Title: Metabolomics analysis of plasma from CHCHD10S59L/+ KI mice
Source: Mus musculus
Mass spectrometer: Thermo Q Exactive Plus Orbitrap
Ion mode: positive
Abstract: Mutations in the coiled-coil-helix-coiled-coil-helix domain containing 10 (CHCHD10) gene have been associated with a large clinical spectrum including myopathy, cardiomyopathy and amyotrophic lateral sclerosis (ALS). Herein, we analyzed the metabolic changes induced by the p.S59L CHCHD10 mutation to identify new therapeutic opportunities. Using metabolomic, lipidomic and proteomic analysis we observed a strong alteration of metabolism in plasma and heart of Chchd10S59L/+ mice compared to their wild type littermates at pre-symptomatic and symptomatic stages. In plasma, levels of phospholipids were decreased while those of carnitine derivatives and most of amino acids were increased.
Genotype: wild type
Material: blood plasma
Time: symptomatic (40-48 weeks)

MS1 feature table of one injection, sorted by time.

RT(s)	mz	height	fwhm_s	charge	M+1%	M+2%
259	175.072	3.7e5	11	-	-	-
259	197.054	4.7e5	8	1	9	-
260	430.128	3.6e5	8	-	-	-
260	112.076	5.3e5	2	-	-	-
260	615.458	5.0e5	15	2	77	-
260	257.223	2.9e5	10	-	-	-
261	229.228	1.4e6	13	-	-	-
262	338.170	3.2e5	5	-	-	-
262	252.079	4.7e5	7	1	16	-
262	316.188	1.3e6	6	-	-	-
263	301.294	7.7e5	10	-	-	-
264	323.234	6.2e5	17	-	-	-
264	221.111	3.8e5	11	-	-	-
264	321.218	1.1e6	6	-	-	-
266	433.236	3.7e5	14	-	-	-
267	432.233	1.5e6	14	-	-	-
272	323.164	3.7e5	8	1	18	-
272	348.266	7.7e5	10	1	21	-
274	170.118	5.7e5	1	-	-	-
274	240.079	3.7e5	3	1	15	31
275	364.122	8.9e5	2	1	17	-
275	325.249	7.1e5	1	1	19	-
275	420.233	9.9e5	11	1	26	-
275	72.082	6.3e5	70	-	-	-
275	301.286	3.0e5	8	-	-	-
277	104.071	3.4e5	128	-	-	-
278	60.057	5.1e5	2	-	-	-
278	520.334	8.7e5	7	-	-	-
278	454.390	4.0e5	8	-	-	-
280	126.007	4.9e5	7	-	-	-
280	126.037	4.0e5	8	-	-	-
280	303.949	2.9e5	12	-	-	-
280	448.343	1.7e6	7	1	29	4
280	626.083	1.0e6	8	1	17	26
280	60.057	8.4e5	5	-	-	-
280	127.022	7.0e5	7	-	-	-
280	751.098	4.9e5	7	-	-	-
281	262.202	4.0e5	8	1	15	-
281	376.052	5.7e5	9	1	11	-
281	106.087	1.9e6	177	-	-	-
281	167.049	1.6e6	7	1	4	-
281	501.067	1.2e6	8	1	13	19
282	120.102	4.1e5	108	-	-	-
282	127.019	2.8e5	7	-	-	-
282	74.061	6.1e5	2	-	-	-
283	112.076	6.4e5	27	-	-	-
283	601.441	3.6e5	10	2	54	-
284	168.044	3.7e5	7	-	-	-
284	114.067	5.8e5	9	-	-	-
284	773.080	4.5e5	11	1	21	-
284	523.049	3.2e5	13	-	-	-
285	74.061	6.9e5	4	-	-	-
285	342.140	3.4e5	2	-	-	-
287	86.061	6.4e5	54	-	-	-
288	446.328	3.5e5	8	-	-	-
288	128.082	4.5e5	6	-	-	-
289	74.072	1.6e6	6	1	3	-
289	112.076	5.3e5	2	-	-	-
289	351.138	3.9e5	8	1	19	-
290	60.045	5.1e5	128	-	-	-
291	418.158	3.5e5	8	1	20	-
291	59.061	2.8e5	108	-	-	-
293	428.364	3.0e5	6	-	-	-
294	112.076	5.7e5	2	-	-	-
294	118.123	3.1e5	4	-	-	-
295	156.102	5.0e5	8	1	14	-
297	182.093	3.6e5	9	-	-	-
297	111.056	3.4e5	6	-	-	-
298	74.061	5.9e5	3	-	-	-
298	406.217	2.8e5	9	-	-	-
299	74.061	5.8e5	1	-	-	-
299	102.092	4.7e5	1	-	-	-
299	215.212	4.6e5	9	1	18	-
301	114.067	1.9e6	1	-	-	-
301	325.250	1.6e6	1	-	-	-
301	170.118	1.4e6	1	-	-	-
301	339.229	1.3e6	1	1	17	-
301	446.249	1.1e6	2	-	-	-
301	254.095	8.8e5	1	-	-	-
301	240.079	6.1e5	1	-	-	-
301	296.259	5.8e5	1	-	-	-
301	272.259	4.3e5	1	-	-	-
301	221.111	4.3e5	1	-	-	-
301	188.129	3.6e5	1	-	-	-
301	124.113	3.3e5	2	-	-	-
301	256.301	3.1e5	1	-	-	-
301	111.092	3.0e5	4	-	-	-
301	153.066	2.8e5	2	-	-	-
301	637.972	4.9e5	12	2	45	-
301	102.092	6.1e5	2	-	-	-
302	151.116	9.3e5	171	-	-	-
302	61.041	9.3e5	2	-	-	-
302	98.097	2.9e5	8	-	-	-
303	175.153	8.8e5	6	-	-	-
303	194.167	3.6e5	6	-	-	-
303	193.157	4.3e5	4	-	-	-
303	305.135	3.6e5	1	-	-	-
303	114.056	2.9e5	62	-	-	-
304	156.139	9.3e5	7	-	-	-
304	88.076	2.3e6	170	1	6	-
304	637.471	6.9e5	12	-	-	-
304	195.123	4.3e5	171	-	-	-
304	137.108	1.1e6	6	-	-	-
304	114.092	6.5e5	79	-	-	-
305	61.041	1.0e6	2	-	-	-
305	418.158	3.0e5	8	-	-	-
305	209.096	9.3e5	6	-	-	-
305	112.076	6.0e5	16	1	10	-
305	422.328	5.3e5	7	1	29	-
305	216.069	4.4e5	5	1	12	-
305	140.082	1.1e6	3	1	7	-
305	61.041	9.4e5	51	-	-	-
305	364.122	6.0e5	4	-	-	-
305	245.093	2.9e5	8	-	-	-
306	239.149	3.0e5	170	-	-	-
306	305.135	7.5e5	2	-	-	-
306	74.061	7.1e5	20	-	-	-
306	330.203	3.6e5	3	-	-	-
306	342.140	2.1e6	4	1	14	4
306	162.076	1.7e6	6	-	-	-
306	319.151	4.0e5	2	-	-	-
308	262.202	3.2e5	6	-	-	-
309	342.265	3.5e5	6	1	20	-
311	186.099	3.3e5	6	-	-	-
311	321.128	1.2e6	19	-	-	-
311	439.343	3.2e5	11	-	-	-
311	339.156	7.1e5	12	-	-	-
312	396.312	1.4e6	7	1	25	-
312	394.296	5.8e5	7	1	28	-
312	111.056	9.3e5	23	1	6	-
312	386.328	3.4e5	7	-	-	-
312	59.061	3.4e5	27	-	-	-
312	330.203	3.3e5	2	-	-	-
312	305.135	3.2e5	1	-	-	-
312	699.374	3.6e5	12	1	42	-
313	242.176	6.6e5	7	-	-	-
314	271.202	3.0e5	15	-	-	-
314	289.101	3.2e5	7	1	19	-
317	170.118	2.3e6	1	-	-	-
317	114.067	2.0e6	1	1	4	-
317	325.249	1.1e6	1	1	17	-
317	188.129	8.4e5	1	-	-	-
317	144.983	7.3e5	15	-	-	-
317	330.203	6.8e5	1	-	-	-
317	254.095	6.6e5	1	-	-	-
317	302.197	5.5e5	1	-	-	-
317	142.123	5.1e5	1	-	-	-
317	125.071	4.9e5	1	-	-	-
317	240.079	4.5e5	1	-	-	-
317	124.113	4.3e5	1	-	-	-
317	233.186	3.8e5	1	-	-	-
317	240.171	3.8e5	2	-	-	-
317	143.082	3.7e5	1	-	-	-
317	153.066	3.5e5	1	-	-	-
317	311.234	3.3e5	1	-	-	-
317	157.097	3.3e5	2	-	-	-
317	173.092	3.2e5	2	-	-	-
317	146.981	2.9e5	9	-	-	-
317	112.051	2.8e5	1	-	-	-
317	114.092	5.6e5	7	-	-	-
318	371.300	1.1e6	6	-	-	-
318	358.296	4.4e5	6	-	-	-
318	623.455	3.5e5	9	2	69	-
318	564.361	5.9e5	7	-	-	-
319	112.076	6.3e5	11	-	-	-
319	114.092	6.0e5	5	-	-	-
319	364.122	3.1e5	4	-	-	-
320	130.159	6.8e5	150	-	-	-
320	99.092	4.3e5	6	-	-	-
321	120.102	4.1e5	65	-	-	-
321	156.139	3.6e5	6	1	12	-
321	131.090	5.6e5	208	-	-	-
322	373.315	1.6e6	6	1	15	-
322	275.143	5.9e5	16	-	-	-
322	102.128	5.5e5	10	-	-	-
322	112.076	6.2e5	1	-	-	-
324	365.107	7.8e5	16	-	-	-
324	364.122	4.3e5	3	-	-	-
324	116.082	4.6e5	6	-	-	-
324	388.182	3.0e5	16	-	-	-
324	346.223	2.8e5	6	1	23	-
325	114.092	5.5e5	31	-	-	-
325	114.067	2.1e6	2	1	3	-
325	188.129	9.9e5	1	-	-	-
325	325.249	8.4e5	1	-	-	-
325	210.161	7.7e5	2	-	-	-
325	111.056	6.6e5	5	-	-	-
325	254.095	6.4e5	2	-	-	-
325	125.071	6.2e5	2	-	-	-
325	142.123	5.6e5	1	-	-	-
325	233.186	5.2e5	2	-	-	-
325	113.071	4.7e5	2	-	-	-
325	124.113	4.6e5	1	-	-	-
325	196.145	4.4e5	1	-	-	-
325	157.098	4.3e5	2	-	-	-
325	240.079	3.9e5	2	-	-	-
325	224.176	3.5e5	1	-	-	-
325	139.051	3.3e5	2	-	-	-
325	201.087	3.3e5	2	-	-	-
325	127.087	3.3e5	1	-	-	-
325	302.197	3.2e5	1	-	-	-
325	153.066	3.1e5	2	-	-	-
325	95.061	3.1e5	2	-	-	-
325	368.281	1.4e6	6	1	22	-
326	330.203	6.2e5	2	-	-	-
326	143.082	5.1e5	3	-	-	-
326	478.238	4.5e5	6	1	30	-
326	305.135	3.4e5	1	-	-	-
326	81.046	3.0e5	9	-	-	-
326	173.093	3.0e5	2	-	-	-
326	342.141	1.1e6	2	1	13	-
326	297.182	5.3e5	5	1	23	-
327	196.108	1.3e6	9	1	12	-
327	394.308	4.6e5	11	-	-	-
332	188.129	4.6e5	2	-	-	-
332	170.118	9.0e5	1	1	12	-
333	359.190	4.1e5	5	1	22	35
333	659.484	7.2e5	8	2	70	-
334	116.108	4.2e5	8	-	-	-
334	98.097	3.7e5	8	-	-	-
336	170.118	9.3e5	1	-	-	-
336	342.141	9.2e5	1	1	12	-
336	364.122	3.6e5	2	-	-	-
336	233.187	2.8e5	1	-	-	-
338	325.250	5.9e5	2	-	-	-
338	300.193	4.0e5	7	-	-	-
338	321.218	4.3e5	6	1	22	-
338	210.161	3.0e5	2	-	-	-
338	330.203	2.9e5	1	-	-	-
338	170.118	1.2e6	2	1	9	-
338	342.140	5.7e5	2	-	-	-
338	188.129	4.9e5	2	-	-	-
338	143.082	4.6e5	2	-	-	-
338	113.072	3.8e5	2	-	-	-
338	233.186	3.1e5	2	-	-	-
338	173.093	3.0e5	2	-	-	-
339	86.097	4.6e5	7	-	-	-
340	345.284	5.7e5	5	1	10	-
340	342.265	8.2e5	9	-	-	-
341	74.061	1.4e6	9	1	4	-
344	645.468	4.0e5	6	2	72	-
345	342.140	1.6e6	1	-	-	-
345	364.122	8.3e5	1	-	-	-
346	170.118	1.2e6	1	1	9	-
346	188.129	4.9e5	1	-	-	-
346	143.082	4.6e5	2	-	-	-
346	233.187	3.3e5	2	-	-	-
347	174.124	3.5e5	5	-	-	-
348	172.120	3.6e5	6	-	-	-
349	215.176	4.4e5	5	1	12	-
350	116.108	4.0e5	7	1	10	-
350	559.333	3.9e5	3	1	34	-
352	273.135	4.0e5	6	-	-	-
352	113.072	7.0e5	2	-	-	-
352	112.076	6.5e5	41	1	8	-
352	126.022	5.5e5	2	-	-	-
352	81.046	4.7e5	2	-	-	-
352	95.061	3.7e5	2	-	-	-
353	287.234	7.5e5	5	-	-	-
353	456.333	5.3e5	4	1	24	-
353	233.187	3.8e5	2	-	-	-
353	681.497	1.1e6	4	2	72	-
353	608.387	4.6e5	5	-	-	-
354	170.118	1.5e6	2	1	11	-
354	192.160	1.1e6	2	-	-	-
354	143.082	1.0e6	2	-	-	-
354	325.249	7.6e5	2	1	25	-
354	125.071	6.8e5	2	-	-	-
354	111.056	6.2e5	2	-	-	-
354	330.203	5.5e5	1	-	-	-
354	188.129	5.4e5	2	-	-	-
354	210.161	5.4e5	2	-	-	-
354	296.259	5.1e5	1	-	-	-
354	530.349	5.0e5	1	-	-	-
354	157.098	4.8e5	2	-	-	-
354	173.093	4.7e5	2	-	-	-
354	342.141	4.6e5	3	1	17	-
354	238.156	4.6e5	2	-	-	-
354	203.103	4.1e5	2	-	-	-
354	240.171	4.0e5	2	-	-	-
354	142.123	3.7e5	2	-	-	-
354	305.135	3.6e5	1	-	-	-
354	201.087	3.3e5	2	-	-	-
354	171.077	3.3e5	2	-	-	-
354	127.087	3.2e5	2	-	-	-
354	328.249	3.1e5	5	1	24	-
354	97.077	3.1e5	2	-	-	-
354	185.093	3.0e5	2	-	-	-
354	284.198	3.0e5	1	-	-	-
354	254.095	2.9e5	2	-	-	-
354	153.066	2.9e5	2	-	-	-
354	196.145	2.9e5	2	-	-	-
354	254.187	2.8e5	2	-	-	-
354	223.989	4.5e5	3	-	-	-
354	682.501	3.0e5	4	-	-	-
354	335.197	3.5e5	4	1	26	-
356	237.087	2.8e5	4	-	-	-
356	72.082	1.0e6	53	-	-	-
356	243.054	8.3e5	3	1	13	-
356	143.073	6.4e5	4	-	-	-
356	115.055	4.0e5	4	-	-	-
356	230.093	3.5e5	6	-	-	-
357	132.081	2.1e6	4	1	11	-
357	170.060	1.6e6	4	1	12	-
357	117.058	6.1e5	3	-	-	-
357	142.065	5.0e5	3	1	14	-
357	160.076	4.9e5	4	1	10	-
357	364.122	2.1e6	2	1	14	-
357	342.140	1.9e6	1	-	-	-
357	130.065	1.0e6	4	1	10	-
357	157.076	7.7e5	4	-	-	-
357	114.092	5.3e5	7	-	-	-
357	124.087	5.2e5	212	-	-	-
357	380.096	3.3e5	1	-	-	-
357	374.208	3.3e5	3	-	-	-
357	577.413	3.3e5	3	1	56	-
357	209.093	1.6e6	3	1	10	-
357	83.061	1.5e6	61	-	-	-
357	72.082	9.6e5	6	-	-	-
357	61.041	7.8e5	5	-	-	-
357	226.144	7.7e5	8	-	-	-
357	86.061	7.5e5	28	-	-	-
357	192.065	6.9e5	2	1	14	-
357	191.107	4.4e5	11	-	-	-
357	145.076	4.2e5	4	-	-	-
357	158.084	4.2e5	4	-	-	-
357	149.101	7.9e5	180	-	-	-
357	218.093	3.4e5	3	-	-	-
358	366.276	9.1e5	3	1	24	-
358	341.306	3.0e5	4	-	-	-
358	316.249	1.4e6	4	1	16	-
358	158.118	5.2e5	5	-	-	-
358	475.134	4.0e5	2	-	-	-
359	325.249	7.7e5	2	1	18	-
359	296.259	4.2e5	2	-	-	-
359	530.349	3.7e5	1	-	-	-
359	385.037	4.9e5	4	-	-	-
359	223.989	4.2e5	2	-	-	-
359	192.160	9.9e5	2	-	-	-
359	170.118	9.6e5	2	1	11	-
359	143.082	8.7e5	2	-	-	-
359	114.067	8.1e5	6	-	-	-
359	104.108	7.7e5	3	-	-	-
359	113.072	6.0e5	2	-	-	-
359	125.071	5.9e5	2	-	-	-
359	111.056	5.9e5	2	-	-	-
359	210.161	5.4e5	1	-	-	-
359	210.111	5.3e5	2	-	-	-
359	173.093	5.2e5	1	-	-	-
359	203.103	4.8e5	2	-	-	-
359	323.234	4.6e5	9	-	-	-
359	330.203	4.5e5	1	-	-	-
359	157.098	3.9e5	2	-	-	-
359	95.061	3.7e5	2	-	-	-
359	171.077	3.7e5	1	-	-	-
359	59.061	3.7e5	32	-	-	-
359	127.087	3.6e5	2	-	-	-
359	97.040	3.6e5	2	-	-	-
359	240.171	3.5e5	1	-	-	-
359	188.128	3.5e5	1	-	-	-
359	81.046	3.4e5	2	-	-	-
359	126.022	3.3e5	2	-	-	-
359	238.156	3.3e5	2	-	-	-
359	185.093	3.1e5	2	-	-	-
359	196.145	3.1e5	2	-	-	-
359	284.198	2.9e5	1	-	-	-
359	141.066	2.9e5	2	-	-	-
359	97.077	2.9e5	2	-	-	-
359	201.087	2.9e5	1	-	-	-
360	186.161	3.3e5	2	-	-	-
360	362.242	7.7e5	2	1	18	-
360	211.069	3.1e5	2	-	-	-
360	230.064	6.6e5	2	1	8	-
360	319.151	4.3e5	2	-	-	-
360	80.949	1.3e6	3	-	-	-
360	347.232	5.8e5	1	1	18	-
360	82.946	4.0e5	4	-	-	-
361	173.079	6.0e5	4	-	-	-
361	252.075	4.0e5	4	-	-	-
361	116.107	2.9e5	4	-	-	-
361	248.126	1.1e6	6	1	15	-
361	215.126	3.1e5	5	-	-	-
361	174.124	5.9e5	4	-	-	-
361	217.105	4.5e5	6	1	10	-
362	61.041	6.1e5	5	-	-	-
362	86.061	5.1e5	10	-	-	-
362	191.082	5.7e5	4	1	14	-
363	314.233	3.4e5	5	-	-	-
363	261.132	3.3e5	14	-	-	-
363	90.968	3.9e5	3	-	-	-
364	132.004	1.2e6	9	-	-	-
365	159.968	1.9e6	7	-	-	-
365	295.943	5.9e5	5	-	-	-
365	839.343	4.1e5	6	-	-	-
365	201.093	3.3e5	12	-	-	-
365	805.350	8.9e5	6	-	-	-
366	170.079	1.4e6	8	-	-	-
366	771.356	7.9e5	6	1	13	-
366	160.969	7.8e5	6	-	-	-
366	737.362	6.6e5	4	2	60	-
